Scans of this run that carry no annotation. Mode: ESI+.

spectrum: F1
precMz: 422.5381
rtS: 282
x: [100.992, 131.002, 149.013, 167.026, 181.053, 365.106, 393.973]
h: [123, 999, 381, 113, 93, 121, 113]

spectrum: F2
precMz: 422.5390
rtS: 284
x: [98.977, 100.973, 112.992, 131.001, 149.012, 167.026]
h: [113, 121, 370, 999, 530, 255]

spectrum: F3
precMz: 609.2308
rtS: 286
x: [276.996, 368.129, 369.131, 379.030, 380.120, 398.133, 399.139, 412.150, 607.209, 609.233]
h: [86, 68, 77, 53, 47, 143, 52, 134, 65, 999]

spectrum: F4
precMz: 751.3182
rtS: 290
x: [129.054, 167.070, 168.074, 181.086, 193.085, 211.098, 253.201, 301.072]
h: [41, 999, 102, 48, 45, 129, 35, 36]

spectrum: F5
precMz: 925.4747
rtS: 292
x: [167.070, 907.459, 922.024, 925.479]
h: [46, 77, 41, 999]

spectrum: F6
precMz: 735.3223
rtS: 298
x: [115.036, 167.070, 168.074, 169.074, 181.085, 193.087, 205.086, 211.096, 622.028, 644.012]
h: [32, 999, 91, 21, 42, 59, 23, 171, 48, 119]

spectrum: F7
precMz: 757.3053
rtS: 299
x: [85.028, 167.069, 413.310, 471.182, 513.729, 542.744, 546.213, 547.206, 622.036, 757.305]
h: [54, 65, 83, 44, 38, 57, 75, 64, 35, 999]

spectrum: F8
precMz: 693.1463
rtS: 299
x: [177.020, 181.050, 182.053, 183.050, 329.065, 331.079, 332.089, 511.122, 512.134, 622.027]
h: [72, 999, 91, 32, 30, 118, 41, 117, 29, 35]

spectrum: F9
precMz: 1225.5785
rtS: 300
x: [147.065, 271.205, 309.118, 413.306, 414.308, 431.315, 432.320, 433.322, 575.356, 593.368]
h: [63, 117, 140, 414, 131, 999, 305, 71, 63, 143]

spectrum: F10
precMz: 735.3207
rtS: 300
x: [167.069, 181.050, 253.197, 271.206, 355.260, 413.305, 431.315, 432.319, 622.032, 644.012]
h: [188, 107, 267, 825, 119, 897, 999, 212, 196, 265]

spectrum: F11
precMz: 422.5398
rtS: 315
x: [112.991, 131.001, 149.013, 167.024, 203.051, 289.943, 339.160, 393.970, 415.980]
h: [313, 999, 361, 148, 135, 127, 144, 104, 145]

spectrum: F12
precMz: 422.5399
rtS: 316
x: [98.976, 112.994, 131.002, 132.005, 149.012, 150.016, 151.010, 167.025, 203.053, 365.122]
h: [125, 90, 999, 68, 438, 78, 91, 83, 70, 86]

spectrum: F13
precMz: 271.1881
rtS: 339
x: [112.992, 131.003, 149.013, 177.009, 271.188]
h: [45, 207, 157, 60, 999]

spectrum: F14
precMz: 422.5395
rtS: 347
x: [82.983, 98.975, 112.991, 131.001, 134.999, 149.014, 203.050, 365.102, 365.160]
h: [86, 108, 136, 999, 83, 212, 82, 85, 74]

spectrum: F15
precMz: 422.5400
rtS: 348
x: [86.977, 131.001, 131.960, 134.992, 149.013, 167.021, 240.235, 290.930, 365.112, 415.971]
h: [80, 999, 83, 104, 379, 121, 89, 114, 91, 125]

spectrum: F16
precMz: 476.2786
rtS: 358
x: [109.103, 206.099, 280.262, 281.266, 298.276, 316.284, 317.288, 335.257, 340.277, 358.292]
h: [79, 66, 371, 91, 239, 999, 270, 61, 61, 94]

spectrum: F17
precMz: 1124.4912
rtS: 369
x: [152.072, 335.260, 336.260, 476.281, 554.290, 555.288, 584.300, 602.312, 764.349, 1124.483]
h: [128, 329, 111, 119, 999, 291, 158, 171, 100, 218]

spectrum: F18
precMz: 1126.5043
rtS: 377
x: [220.037, 250.049, 268.057, 337.274, 338.277, 556.303, 557.307, 586.313, 604.328, 1126.507]
h: [281, 94, 54, 999, 199, 256, 74, 66, 76, 97]

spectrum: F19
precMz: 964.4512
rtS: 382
x: [220.037, 250.048, 268.058, 337.274, 338.276, 556.303, 557.303, 586.316, 604.324, 964.454]
h: [265, 79, 56, 999, 230, 205, 62, 50, 45, 53]

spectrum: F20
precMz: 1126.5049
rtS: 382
x: [152.071, 337.274, 338.278, 478.294, 538.292, 556.304, 557.306, 586.316, 604.324, 1126.506]
h: [140, 326, 97, 133, 128, 999, 316, 254, 243, 204]

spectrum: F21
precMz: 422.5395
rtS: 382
x: [82.980, 112.991, 131.001, 149.012, 285.245, 369.158]
h: [142, 228, 999, 426, 364, 146]

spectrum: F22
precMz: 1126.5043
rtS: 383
x: [152.071, 337.274, 338.277, 478.292, 538.296, 556.304, 557.307, 586.315, 604.325, 1126.503]
h: [149, 461, 81, 126, 144, 999, 285, 257, 167, 125]

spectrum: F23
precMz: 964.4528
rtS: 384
x: [81.072, 151.010, 220.035, 250.045, 304.080, 337.274, 338.278, 556.305, 557.315, 628.181]
h: [54, 84, 250, 82, 74, 999, 297, 260, 86, 56]

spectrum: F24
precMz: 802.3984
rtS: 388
x: [152.071, 220.037, 250.047, 268.058, 337.274, 338.278, 339.280, 556.302, 557.304, 604.325]
h: [31, 229, 36, 42, 999, 249, 33, 97, 35, 21]

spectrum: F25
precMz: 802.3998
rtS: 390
x: [184.074, 220.037, 268.057, 337.274, 338.277, 448.135, 466.134, 490.287, 556.301, 557.302]
h: [65, 239, 36, 999, 296, 42, 64, 57, 71, 49]

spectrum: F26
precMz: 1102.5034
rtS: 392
x: [152.071, 313.274, 454.292, 514.291, 532.303, 533.309, 562.315, 563.325, 580.329, 1102.502]
h: [143, 388, 126, 115, 999, 234, 234, 79, 203, 135]

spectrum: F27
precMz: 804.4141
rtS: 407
x: [184.073, 220.037, 250.047, 268.058, 339.290, 340.293, 437.197, 466.136, 558.317, 559.319]
h: [78, 226, 38, 53, 999, 181, 54, 36, 79, 37]

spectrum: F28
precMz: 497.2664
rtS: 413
x: [98.985, 184.073, 195.004, 337.273, 338.283, 377.265, 439.224, 457.236, 458.242, 471.183]
h: [78, 236, 183, 425, 78, 104, 198, 999, 222, 131]

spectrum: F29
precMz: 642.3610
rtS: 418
x: [188.091, 220.038, 268.060, 286.990, 304.080, 337.277, 339.289, 340.294, 507.278, 558.321]
h: [74, 113, 43, 134, 57, 41, 999, 223, 53, 35]

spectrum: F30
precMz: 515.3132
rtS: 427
x: [86.097, 104.107, 146.982, 184.074, 313.274, 314.277, 415.222, 459.248, 460.252, 478.331]
h: [68, 461, 216, 44, 268, 37, 36, 999, 181, 46]

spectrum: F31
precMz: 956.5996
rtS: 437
x: [104.108, 184.074, 263.238, 264.240, 337.273, 338.279, 504.345, 522.356, 523.359, 524.362]
h: [147, 267, 25, 26, 33, 22, 55, 999, 294, 75]

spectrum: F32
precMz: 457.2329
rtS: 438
x: [93.071, 95.087, 120.966, 176.991, 195.003, 337.274, 338.278, 377.265, 439.220, 457.231]
h: [57, 128, 187, 86, 448, 871, 197, 142, 120, 999]

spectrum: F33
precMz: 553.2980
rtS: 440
x: [104.110, 184.072, 198.976, 377.269, 491.254, 509.266, 550.633, 553.297]
h: [47, 195, 179, 119, 48, 66, 45, 999]

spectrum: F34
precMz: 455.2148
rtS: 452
x: [124.938, 142.948, 198.973, 216.989, 337.268, 437.205, 438.204, 439.208, 455.214]
h: [250, 87, 32, 25, 49, 999, 301, 69, 362]

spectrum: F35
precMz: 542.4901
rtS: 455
x: [146.983, 200.166, 201.170, 326.306, 341.303, 431.190, 449.199, 450.201, 487.284, 542.489]
h: [218, 648, 93, 74, 250, 73, 130, 67, 139, 999]

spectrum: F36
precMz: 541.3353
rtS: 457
x: [146.983, 184.070, 200.163, 341.307, 355.211, 431.182, 459.248, 483.237, 503.213, 541.335]
h: [58, 46, 150, 38, 48, 44, 46, 45, 114, 999]

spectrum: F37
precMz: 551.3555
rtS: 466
x: [104.107, 184.074, 185.079, 367.326, 551.356]
h: [21, 501, 57, 24, 999]

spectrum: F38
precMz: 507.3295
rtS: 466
x: [147.113, 336.330, 337.330, 367.320, 368.328, 381.193, 421.218, 422.220, 507.330]
h: [15, 44, 20, 121, 74, 30, 15, 18, 999]

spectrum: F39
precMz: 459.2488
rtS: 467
x: [95.086, 184.076, 186.087, 195.005, 337.273, 339.289, 459.247]
h: [328, 348, 344, 643, 999, 959, 987]

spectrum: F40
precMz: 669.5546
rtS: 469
x: [125.000, 184.073, 346.272, 347.276, 348.277, 622.023]
h: [40, 999, 833, 175, 24, 37]

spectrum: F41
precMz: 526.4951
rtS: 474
x: [86.099, 104.107, 127.113, 184.073, 184.170, 185.174, 312.290, 326.307, 524.371, 526.496]
h: [32, 62, 42, 401, 999, 106, 58, 81, 78, 871]

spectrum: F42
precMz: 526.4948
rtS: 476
x: [104.108, 124.999, 170.156, 184.073, 184.171, 185.172, 326.308, 506.358, 524.380, 526.492]
h: [80, 103, 101, 772, 999, 99, 71, 57, 85, 974]

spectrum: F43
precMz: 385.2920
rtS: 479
x: [184.075, 324.325, 385.294]
h: [35, 102, 999]

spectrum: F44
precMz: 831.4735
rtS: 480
x: [184.073, 313.274, 413.218, 507.407, 531.403, 532.408, 575.230, 659.357, 669.428, 831.472]
h: [426, 59, 51, 88, 77, 46, 66, 41, 42, 999]

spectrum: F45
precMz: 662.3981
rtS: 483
x: [155.108, 184.073, 228.156, 491.373, 549.316, 622.024, 662.397]
h: [37, 591, 43, 38, 33, 41, 999]

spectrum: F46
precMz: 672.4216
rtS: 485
x: [86.098, 146.983, 184.073, 467.374, 489.354, 490.357, 491.362, 613.346, 614.350, 672.420]
h: [46, 184, 121, 83, 999, 229, 44, 617, 190, 248]

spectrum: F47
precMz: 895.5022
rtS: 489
x: [184.073, 313.277, 427.302, 893.527, 895.506]
h: [207, 52, 46, 43, 999]

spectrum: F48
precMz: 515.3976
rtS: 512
x: [112.028, 131.002, 223.050, 231.145, 295.195, 313.207, 331.215, 350.259, 350.760, 387.242]
h: [255, 317, 350, 588, 345, 387, 480, 999, 505, 531]

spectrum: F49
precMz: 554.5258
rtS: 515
x: [170.155, 171.157, 184.072, 184.170, 185.174, 311.294, 340.320, 551.637, 552.510, 554.526]
h: [396, 52, 52, 470, 62, 85, 58, 175, 63, 999]

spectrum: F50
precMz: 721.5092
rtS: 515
x: [184.073, 185.082, 467.375, 507.417, 535.405, 587.470, 690.475, 691.470, 719.430, 721.506]
h: [999, 44, 34, 26, 34, 40, 96, 51, 54, 208]

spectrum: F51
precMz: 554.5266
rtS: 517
x: [154.123, 170.153, 184.170, 185.172, 201.113, 536.520, 551.637, 552.502, 552.638, 554.526]
h: [43, 609, 282, 41, 40, 40, 157, 57, 46, 999]

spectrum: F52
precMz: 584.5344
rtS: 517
x: [186.150, 382.367, 558.026, 581.284, 582.537, 584.538]
h: [503, 59, 35, 40, 37, 999]

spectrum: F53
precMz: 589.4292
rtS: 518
x: [152.070, 178.126, 180.137, 341.306, 411.366, 558.024, 586.542, 587.549, 589.428]
h: [23, 26, 52, 40, 30, 25, 35, 123, 999]

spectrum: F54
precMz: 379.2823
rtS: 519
x: [336.177, 379.282]
h: [46, 999]

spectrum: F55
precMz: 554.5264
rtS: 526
x: [80.948, 99.079, 156.139, 157.142, 170.157, 382.369, 537.515, 551.631, 552.645, 554.524]
h: [36, 35, 616, 80, 44, 59, 74, 289, 58, 999]

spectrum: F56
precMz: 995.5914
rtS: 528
x: [337.279, 455.342, 715.337, 993.579, 995.593]
h: [26, 34, 37, 54, 999]

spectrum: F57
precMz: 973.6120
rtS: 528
x: [95.087, 243.211, 261.222, 279.233, 297.245, 335.260, 337.271, 353.270, 354.273, 371.279]
h: [82, 168, 518, 274, 81, 120, 122, 999, 178, 225]

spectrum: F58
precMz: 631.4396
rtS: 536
x: [149.131, 159.117, 531.404, 532.407, 628.399, 629.434, 631.438]
h: [24, 27, 143, 70, 20, 82, 999]

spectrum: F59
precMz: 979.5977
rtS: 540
x: [337.273, 339.288, 353.267, 355.284, 617.518, 635.528, 683.366, 684.364, 699.359, 979.596]
h: [16, 16, 14, 13, 15, 13, 29, 14, 19, 999]

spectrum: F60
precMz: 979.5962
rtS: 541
x: [338.279, 340.297, 353.270, 617.516, 635.526, 683.365, 699.354, 700.355, 977.584, 979.599]
h: [13, 12, 14, 19, 12, 21, 44, 14, 12, 999]

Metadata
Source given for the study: food metagenome
Mass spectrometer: maXis
Preparation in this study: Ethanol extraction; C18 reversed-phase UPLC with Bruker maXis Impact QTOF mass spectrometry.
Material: food
Method: C18 RP-UPLC, Bruker maXis Impact QTOF
Extract: ethanol
Title: ONR - Human Diet - QTOF
